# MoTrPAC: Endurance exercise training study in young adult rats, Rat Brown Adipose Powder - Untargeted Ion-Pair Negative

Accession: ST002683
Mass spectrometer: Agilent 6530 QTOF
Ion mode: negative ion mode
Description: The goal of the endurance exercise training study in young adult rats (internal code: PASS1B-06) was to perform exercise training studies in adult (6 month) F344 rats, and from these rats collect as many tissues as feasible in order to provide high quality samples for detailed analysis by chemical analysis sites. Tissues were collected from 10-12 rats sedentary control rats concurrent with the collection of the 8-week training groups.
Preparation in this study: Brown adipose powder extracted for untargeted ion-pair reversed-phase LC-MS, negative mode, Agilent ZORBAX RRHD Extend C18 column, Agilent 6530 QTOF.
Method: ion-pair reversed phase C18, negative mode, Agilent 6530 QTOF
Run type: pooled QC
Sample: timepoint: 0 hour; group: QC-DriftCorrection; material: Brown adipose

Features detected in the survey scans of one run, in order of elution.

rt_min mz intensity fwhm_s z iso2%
9.27 1182.175 4.5e3 9 1 -
9.27 1076.655 4.0e3 5 - -
9.27 941.115 2.3e3 8 - -
9.27 1189.657 2.2e3 5 - -
9.28 399.046 9.5e3 6 - -
9.28 768.127 8.3e3 11 1 -
9.28 1092.119 8.0e3 9 1 -
9.28 881.085 6.6e3 9 1 -
9.28 311.977 6.2e3 11 - -
9.28 670.049 5.3e3 10 1 -
9.28 309.954 4.5e3 10 - -
9.28 1058.152 3.3e3 7 1 -
9.28 1190.194 3.0e3 10 1 -
9.28 232.011 2.7e3 12 - -
9.28 1192.662 2.5e3 5 2 -
9.28 971.141 2.4e3 8 - -
9.30 163.937 5.0e3 7 - -
9.30 523.013 4.6e3 11 - -
9.30 1114.106 3.9e3 7 1 -
9.30 181.948 3.3e3 7 - -
9.30 903.067 3.1e3 6 - -
9.31 676.064 8.9e3 6 1 -
9.31 1120.117 4.4e3 5 1 -
9.31 295.006 4.4e3 8 - -
9.31 909.082 4.0e3 5 - -
9.31 506.042 2.8e3 7 - -
9.33 846.157 1.0e4 4 1 -
9.33 1057.192 9.6e3 3 - -
9.33 635.121 4.5e3 5 - -
9.33 528.025 3.6e3 5 - -
9.33 322.045 2.4e3 5 - -
9.33 761.041 2.2e3 5 - -
9.35 1026.141 5.8e3 4 1 96
9.35 837.088 5.6e3 5 1 -
9.35 698.117 5.6e3 4 1 -
9.35 626.051 3.5e3 6 - -
9.36 622.069 7.2e3 5 1 -
9.36 987.120 6.0e3 4 1 11
9.36 1009.100 5.9e3 4 1 10
9.36 820.047 5.3e3 5 - -
